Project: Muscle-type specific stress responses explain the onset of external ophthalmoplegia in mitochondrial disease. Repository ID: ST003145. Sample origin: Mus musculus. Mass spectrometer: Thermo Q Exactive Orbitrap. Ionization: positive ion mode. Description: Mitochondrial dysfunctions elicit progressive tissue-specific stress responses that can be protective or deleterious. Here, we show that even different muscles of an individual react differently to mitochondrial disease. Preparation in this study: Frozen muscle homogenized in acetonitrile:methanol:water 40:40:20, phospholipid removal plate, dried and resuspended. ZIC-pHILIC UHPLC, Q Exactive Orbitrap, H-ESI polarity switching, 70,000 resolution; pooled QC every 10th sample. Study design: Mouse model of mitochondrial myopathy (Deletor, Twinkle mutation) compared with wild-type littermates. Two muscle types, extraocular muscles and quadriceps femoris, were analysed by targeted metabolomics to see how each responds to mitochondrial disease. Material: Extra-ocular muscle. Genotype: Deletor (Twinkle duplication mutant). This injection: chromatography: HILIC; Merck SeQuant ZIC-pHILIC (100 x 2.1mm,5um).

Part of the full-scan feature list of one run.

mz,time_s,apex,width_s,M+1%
205.035,716,1.7e5,14,-
278.125,716,1.5e5,16,-
118.082,716,1.2e5,13,-
576.193,716,1.1e5,13,-
384.150,716,9.7e4,8,-
59.061,717,2.1e6,27,-
274.990,717,2.8e5,12,-
212.091,717,2.6e5,14,-
406.131,717,1.5e5,13,-
128.953,718,1.1e6,6,-
140.143,718,2.9e5,30,-
207.972,718,2.4e5,8,-
250.051,718,2.4e5,11,-
85.065,718,9.3e4,23,-
335.074,720,2.0e6,11,12
62.982,720,1.2e6,7,-
178.059,720,4.8e5,11,-
357.056,720,3.9e5,9,-
185.990,720,3.3e5,13,-
245.074,720,2.5e5,9,-
357.123,720,1.8e5,18,-
162.087,720,1.4e5,9,-
631.149,720,1.0e5,12,-
212.087,720,9.8e4,15,-
58.065,721,5.4e5,25,-
160.161,721,2.6e5,25,-
145.050,721,2.4e5,15,-
234.145,721,2.2e5,11,-
265.008,721,9.7e4,16,-
262.151,722,1.2e6,12,10
289.162,722,5.4e5,12,15
110.071,722,5.0e5,33,-
159.151,722,2.7e5,25,-
261.156,722,2.3e5,8,-
157.074,722,2.1e5,38,-
275.171,722,1.4e5,15,-
330.073,722,1.3e5,16,-
379.037,722,8.1e4,11,-
233.113,723,1.3e6,9,11
158.149,723,5.4e5,15,-
